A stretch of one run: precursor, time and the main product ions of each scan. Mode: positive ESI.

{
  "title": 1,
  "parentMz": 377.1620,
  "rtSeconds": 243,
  "m_z": [105.008, 105.032, 149.046, 160.990, 161.995, 164.078, 173.048, 179.001, 191.061, 197.013, 209.064, 215.021, 249.098, 258.102, 267.117, 277.080, 295.076, 296.108, 313.097, 359.243, 375.167, 375.194],
  "intensity": [4.1, 10.4, 4.2, 16.5, 3.8, 3.7, 9.0, 13.9, 3.3, 7.7, 3.6, 12.5, 4.0, 100.0, 6.5, 3.4, 11.6, 3.4, 23.6, 3.4, 3.7, 3.7]
}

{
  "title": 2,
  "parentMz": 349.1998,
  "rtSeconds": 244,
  "m_z": [91.050, 105.037, 109.090, 123.087, 163.066, 163.090, 170.127, 178.135, 189.091, 195.099, 197.100, 231.127, 233.108, 249.016, 267.155, 295.228, 333.178, 333.219, 347.133, 347.175, 347.287, 349.200],
  "intensity": [2.7, 3.7, 2.5, 2.2, 2.9, 2.2, 2.3, 2.9, 3.3, 3.3, 2.3, 3.1, 2.9, 3.0, 2.5, 2.4, 2.7, 3.7, 3.1, 7.0, 2.5, 100.0]
}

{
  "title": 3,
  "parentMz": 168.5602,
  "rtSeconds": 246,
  "m_z": [104.983, 105.032, 109.036, 111.012, 128.930, 141.052],
  "intensity": [33.6, 100.0, 25.0, 15.9, 22.6, 58.2]
}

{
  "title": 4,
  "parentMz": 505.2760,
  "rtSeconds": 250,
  "m_z": [89.066, 203.111, 227.118, 245.145, 257.117, 259.094, 261.112, 262.114, 263.124, 265.151, 267.102, 267.157, 268.160, 269.138, 269.177, 281.105, 293.156, 333.095, 369.240, 443.163, 503.199, 503.265],
  "intensity": [3.5, 3.0, 8.3, 3.3, 3.1, 5.7, 28.6, 12.2, 4.5, 7.5, 3.6, 100.0, 7.2, 4.9, 3.1, 3.1, 3.5, 3.7, 3.1, 5.7, 4.4, 10.2]
}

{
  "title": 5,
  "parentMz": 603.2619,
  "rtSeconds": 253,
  "m_z": [83.052, 95.078, 202.032, 253.141, 259.095, 261.029, 261.111, 262.111, 308.201, 337.115, 359.129, 363.173, 363.203, 364.978, 365.138, 365.184, 366.139, 367.115, 367.143, 385.134, 385.188, 497.206],
  "intensity": [1.7, 2.0, 1.8, 2.0, 2.2, 2.9, 28.2, 3.9, 2.5, 4.2, 1.7, 2.4, 1.7, 1.8, 100.0, 5.1, 18.9, 3.2, 6.0, 1.8, 1.7, 1.8]
}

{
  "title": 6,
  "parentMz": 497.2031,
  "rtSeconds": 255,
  "m_z": [91.051, 95.052, 175.111, 255.241, 257.120, 259.097, 260.094, 261.110, 262.115, 317.088, 317.132, 337.102, 377.083, 377.155, 378.154, 437.018, 437.175, 438.179, 494.244, 495.215, 495.251, 497.199],
  "intensity": [1.3, 2.7, 2.0, 1.1, 1.5, 44.7, 3.1, 100.0, 11.1, 1.5, 2.2, 2.4, 1.1, 6.8, 1.4, 1.4, 5.9, 2.0, 1.2, 1.2, 2.8, 36.0]
}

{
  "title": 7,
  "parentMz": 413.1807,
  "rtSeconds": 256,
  "m_z": [95.081, 107.087, 121.063, 149.057, 159.073, 171.094, 173.090, 175.113, 193.081, 203.094, 229.145, 235.134, 247.106, 295.135, 295.157, 307.113, 341.251, 351.150, 376.221, 388.978, 411.171, 411.232],
  "intensity": [23.1, 18.7, 18.7, 100.0, 19.7, 23.8, 21.2, 52.1, 82.1, 54.4, 20.2, 64.7, 19.4, 19.2, 36.0, 26.4, 21.5, 28.2, 18.7, 22.5, 44.8, 33.7]
}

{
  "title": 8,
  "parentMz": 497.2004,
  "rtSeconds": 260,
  "m_z": [97.064, 235.126, 249.088, 259.053, 259.095, 261.018, 261.112, 262.116, 307.114, 317.135, 337.104, 377.155, 403.171, 437.143, 437.189, 438.159, 473.060, 495.204, 495.231, 495.298, 495.327, 497.205],
  "intensity": [2.5, 4.5, 3.4, 2.5, 10.8, 2.7, 100.0, 8.7, 3.0, 6.3, 4.3, 6.9, 2.6, 3.3, 4.6, 2.8, 2.5, 4.6, 3.9, 2.8, 3.5, 51.2]
}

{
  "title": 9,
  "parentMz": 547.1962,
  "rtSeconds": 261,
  "m_z": [183.103, 187.123, 194.156, 230.141, 233.079, 234.081, 245.134, 261.109, 303.102, 307.157, 307.182, 335.186, 336.922, 336.990, 337.106, 338.108, 339.083, 349.199, 405.059, 527.208, 527.312, 529.276],
  "intensity": [3.0, 2.4, 2.4, 2.1, 19.8, 2.1, 2.5, 8.0, 2.7, 2.0, 2.4, 3.6, 2.6, 3.0, 100.0, 20.6, 3.8, 2.0, 2.6, 2.2, 3.1, 2.4]
}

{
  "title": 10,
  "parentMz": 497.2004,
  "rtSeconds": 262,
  "m_z": [133.106, 165.095, 175.117, 176.118, 233.150, 251.080, 251.144, 257.082, 259.060, 259.095, 261.111, 262.114, 294.114, 336.111, 337.099, 377.157, 383.094, 437.185, 495.205, 495.253, 495.337, 497.198],
  "intensity": [4.5, 4.0, 3.9, 4.5, 3.1, 3.0, 3.0, 3.1, 5.0, 8.7, 100.0, 7.1, 2.9, 3.1, 3.4, 8.7, 3.1, 9.5, 3.4, 4.5, 4.2, 54.8]
}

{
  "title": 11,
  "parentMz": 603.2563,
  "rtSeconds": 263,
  "m_z": [83.046, 91.061, 187.069, 192.086, 233.072, 240.211, 259.095, 261.110, 262.113, 275.052, 287.103, 293.144, 307.107, 337.093, 351.203, 365.135, 366.137, 367.161, 367.205, 455.173, 502.262, 563.117],
  "intensity": [6.1, 4.6, 4.5, 5.7, 7.9, 4.8, 7.9, 46.9, 17.4, 4.9, 5.8, 5.0, 4.7, 8.2, 5.8, 100.0, 34.2, 8.7, 5.7, 5.2, 6.0, 4.6]
}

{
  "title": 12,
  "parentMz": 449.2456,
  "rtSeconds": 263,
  "m_z": [152.042, 163.042, 170.060, 179.072, 195.081, 201.135, 227.067, 233.075, 234.033, 245.130, 267.130, 275.161, 307.130, 309.179, 331.095, 397.229, 398.238, 415.226, 433.263, 447.192, 447.270, 449.251],
  "intensity": [15.2, 16.6, 18.9, 32.9, 17.2, 15.7, 23.3, 17.2, 15.2, 29.7, 15.5, 15.7, 23.6, 16.3, 16.9, 19.5, 15.7, 30.9, 15.2, 46.9, 54.2, 100.0]
}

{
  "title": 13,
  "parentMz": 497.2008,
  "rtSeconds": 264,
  "m_z": [107.043, 111.082, 157.110, 163.074, 175.115, 193.112, 199.073, 233.085, 235.135, 249.021, 261.053, 261.111, 262.112, 267.156, 317.141, 337.095, 377.157, 378.153, 437.168, 463.316, 495.265, 497.199],
  "intensity": [4.2, 4.2, 6.2, 4.1, 4.2, 5.0, 4.0, 11.7, 8.0, 5.8, 5.8, 100.0, 10.0, 4.9, 8.4, 6.1, 12.3, 5.8, 14.6, 8.1, 5.0, 52.4]
}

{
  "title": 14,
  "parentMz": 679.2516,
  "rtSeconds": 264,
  "m_z": [95.084, 178.078, 211.097, 230.085, 317.128, 335.181, 337.104, 337.208, 338.100, 351.210, 352.219, 353.226, 363.179, 365.136, 366.142, 366.199, 367.149, 367.208, 471.183, 677.225, 677.339, 677.420],
  "intensity": [2.8, 3.3, 2.8, 3.0, 3.0, 6.6, 75.2, 2.9, 15.2, 19.2, 8.1, 8.7, 3.4, 100.0, 26.9, 2.8, 7.9, 5.3, 3.1, 4.2, 3.4, 2.8]
}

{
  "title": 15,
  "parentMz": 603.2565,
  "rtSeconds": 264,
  "m_z": [95.026, 95.051, 252.098, 261.109, 262.096, 263.127, 291.156, 307.142, 329.122, 337.106, 351.201, 353.234, 365.062, 365.132, 365.234, 366.099, 366.138, 367.201, 393.175, 409.043, 585.360, 600.303],
  "intensity": [4.2, 4.5, 2.8, 17.6, 4.4, 4.7, 3.4, 2.9, 3.1, 15.8, 3.8, 2.9, 5.7, 100.0, 2.8, 4.8, 25.6, 7.0, 3.5, 2.9, 2.8, 3.6]
}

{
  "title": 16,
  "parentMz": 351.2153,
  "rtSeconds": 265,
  "m_z": [105.067, 107.076, 123.026, 151.153, 157.020, 163.077, 165.133, 189.131, 199.052, 207.099, 209.125, 221.162, 231.088, 263.069, 278.048, 278.853, 286.149, 314.228, 331.099, 333.304, 349.193, 351.211],
  "intensity": [4.7, 4.3, 5.2, 4.6, 5.4, 5.7, 4.6, 6.5, 4.3, 5.2, 6.1, 4.3, 4.4, 5.5, 5.0, 4.4, 6.1, 4.8, 4.9, 4.5, 37.4, 100.0]
}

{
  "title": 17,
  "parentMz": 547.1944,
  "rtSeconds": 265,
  "m_z": [181.051, 233.078, 234.071, 246.143, 261.110, 262.110, 309.157, 309.209, 335.152, 335.182, 337.106, 337.205, 338.058, 338.110, 339.183, 343.187, 356.093, 383.098, 484.346, 527.296, 545.231, 545.312],
  "intensity": [2.2, 21.3, 3.5, 2.7, 3.7, 2.2, 3.1, 2.6, 3.9, 2.5, 100.0, 2.3, 2.9, 28.2, 2.6, 2.4, 2.3, 2.6, 2.6, 3.0, 2.2, 3.1]
}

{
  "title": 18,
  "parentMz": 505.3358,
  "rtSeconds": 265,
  "m_z": [123.034, 207.099, 209.157, 215.092, 233.080, 241.030, 246.144, 261.105, 262.033, 265.141, 267.154, 305.124, 316.165, 325.215, 337.182, 339.231, 349.212, 375.174, 489.296, 503.249, 503.289, 505.336],
  "intensity": [4.1, 5.1, 4.4, 4.1, 10.1, 4.1, 4.3, 6.1, 4.6, 5.2, 21.3, 4.8, 4.3, 4.2, 4.5, 6.6, 5.2, 4.4, 4.3, 11.5, 7.4, 100.0]
}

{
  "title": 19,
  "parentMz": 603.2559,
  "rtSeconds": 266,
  "m_z": [95.096, 155.111, 189.121, 251.095, 261.112, 262.101, 262.165, 265.169, 313.667, 315.095, 316.161, 333.207, 337.105, 344.046, 363.181, 365.137, 366.133, 366.178, 367.133, 367.205, 500.777, 601.263],
  "intensity": [3.3, 3.3, 3.6, 3.1, 35.1, 3.3, 3.0, 3.2, 3.3, 4.0, 3.2, 3.4, 7.1, 3.4, 3.5, 100.0, 21.0, 3.9, 8.7, 6.1, 3.8, 4.6]
}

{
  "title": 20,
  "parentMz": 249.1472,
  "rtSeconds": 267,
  "m_z": [115.103, 116.085, 121.038, 123.081, 144.988, 151.106, 173.158, 174.961, 181.125, 187.111, 191.151, 197.013, 205.120, 214.995, 215.027, 231.109, 233.160, 249.145],
  "intensity": [1.0, 4.5, 6.7, 2.9, 3.4, 7.2, 3.8, 3.6, 4.5, 3.2, 3.7, 7.5, 4.4, 5.3, 4.7, 5.6, 3.6, 100.0]
}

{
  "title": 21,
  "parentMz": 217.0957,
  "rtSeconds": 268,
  "m_z": [174.104, 174.954, 177.052, 177.076, 177.101, 195.089, 198.133, 201.111],
  "intensity": [54.2, 53.0, 51.8, 100.0, 79.5, 71.1, 38.5, 89.2]
}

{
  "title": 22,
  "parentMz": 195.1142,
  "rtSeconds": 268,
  "m_z": [82.986, 93.069, 101.001, 106.076, 107.090, 135.120, 136.075, 139.054, 140.059, 141.020, 151.085, 157.064, 159.118, 170.956, 178.124],
  "intensity": [100.0, 4.5, 9.0, 7.4, 13.3, 12.9, 2.9, 55.7, 11.5, 9.6, 6.4, 24.8, 13.7, 11.5, 9.4]
}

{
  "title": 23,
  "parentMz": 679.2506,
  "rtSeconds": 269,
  "m_z": [121.068, 157.050, 167.038, 175.063, 179.090, 313.031, 332.093, 337.102, 338.102, 348.209, 349.186, 355.153, 355.205, 365.134, 366.138, 367.098, 367.148, 368.116, 440.137, 676.390, 677.333, 677.396],
  "intensity": [2.0, 2.2, 2.3, 2.5, 2.5, 2.5, 2.8, 55.4, 9.4, 2.0, 2.2, 2.2, 2.1, 100.0, 22.7, 4.1, 4.2, 4.0, 2.1, 2.2, 2.6, 2.7]
}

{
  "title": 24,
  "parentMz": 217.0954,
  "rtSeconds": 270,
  "m_z": [105.033, 155.973, 161.000, 165.090, 178.990, 179.007, 195.043, 204.041, 215.008, 217.092],
  "intensity": [24.5, 10.1, 7.4, 9.9, 9.5, 9.3, 11.9, 18.9, 7.2, 100.0]
}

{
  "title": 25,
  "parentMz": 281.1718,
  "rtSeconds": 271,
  "m_z": [97.038, 97.065, 97.105, 109.064, 111.101, 125.139, 133.109, 169.074, 192.131, 197.062, 206.149, 211.073, 216.117, 225.083, 226.073, 242.094, 247.172, 259.077, 265.121, 279.166, 279.240, 281.171],
  "intensity": [4.7, 7.7, 6.8, 6.8, 8.6, 9.7, 5.4, 4.7, 7.0, 5.2, 5.2, 12.4, 7.7, 5.6, 5.3, 4.9, 6.5, 4.8, 5.3, 7.7, 5.1, 100.0]
}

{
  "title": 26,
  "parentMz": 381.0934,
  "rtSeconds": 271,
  "m_z": [81.066, 95.088, 126.105, 151.105, 159.086, 170.052, 183.115, 191.114, 191.145, 205.122, 218.102, 232.934, 233.077, 245.138, 253.153, 265.133, 265.202, 289.179, 347.201, 379.167, 379.253, 381.098],
  "intensity": [11.9, 11.1, 11.1, 11.7, 18.2, 10.4, 13.4, 27.1, 10.6, 10.6, 10.2, 11.5, 24.2, 11.9, 13.6, 14.4, 11.7, 14.0, 10.2, 14.4, 16.9, 100.0]
}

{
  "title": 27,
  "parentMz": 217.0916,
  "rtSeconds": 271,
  "m_z": [81.071, 102.991, 152.045, 177.093, 196.999, 198.113],
  "intensity": [25.3, 23.2, 63.2, 100.0, 65.3, 49.5]
}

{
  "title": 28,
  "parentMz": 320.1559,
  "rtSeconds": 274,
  "m_z": [95.071, 96.088, 155.103, 161.100, 183.101, 189.124, 197.100, 198.107, 199.090, 245.125, 251.175, 258.141, 259.051, 260.123, 269.183, 278.180, 293.229, 298.843, 301.233, 301.943, 318.190, 320.152],
  "intensity": [8.1, 11.8, 12.3, 9.0, 6.6, 8.1, 7.7, 6.4, 6.6, 8.1, 5.6, 6.8, 9.0, 5.9, 7.7, 7.5, 8.7, 6.2, 8.1, 8.6, 8.3, 100.0]
}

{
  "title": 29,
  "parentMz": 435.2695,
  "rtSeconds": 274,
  "m_z": [127.109, 133.060, 133.094, 207.095, 228.138, 233.011, 235.132, 247.129, 271.142, 277.188, 311.195, 334.202, 338.236, 351.172, 375.183, 395.140, 415.216, 417.198, 433.180, 433.230, 433.265, 435.269],
  "intensity": [5.3, 4.9, 7.0, 5.6, 5.1, 5.7, 5.4, 4.7, 4.7, 6.5, 4.9, 7.4, 5.7, 4.8, 9.3, 5.9, 5.4, 7.4, 8.7, 16.3, 21.3, 100.0]
}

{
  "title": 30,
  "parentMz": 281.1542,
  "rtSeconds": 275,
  "m_z": [95.086, 107.045, 119.088, 133.066, 133.094, 134.062, 147.086, 167.097, 174.087, 175.089, 177.058, 195.181, 206.077, 211.075, 212.081, 213.082, 232.110, 245.059, 258.090, 263.163, 263.225, 269.100],
  "intensity": [41.1, 31.1, 48.3, 56.1, 35.5, 43.9, 48.9, 30.6, 35.0, 41.7, 34.4, 30.0, 44.4, 100.0, 56.1, 38.9, 31.6, 30.6, 36.7, 45.0, 31.1, 32.8]
}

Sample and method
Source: Homo sapiens
Instrument: maXis
Extract: 80% methanol
Material: skin swab
Clinical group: deceased
Treatment: decomposition of donor body outdoors
Method: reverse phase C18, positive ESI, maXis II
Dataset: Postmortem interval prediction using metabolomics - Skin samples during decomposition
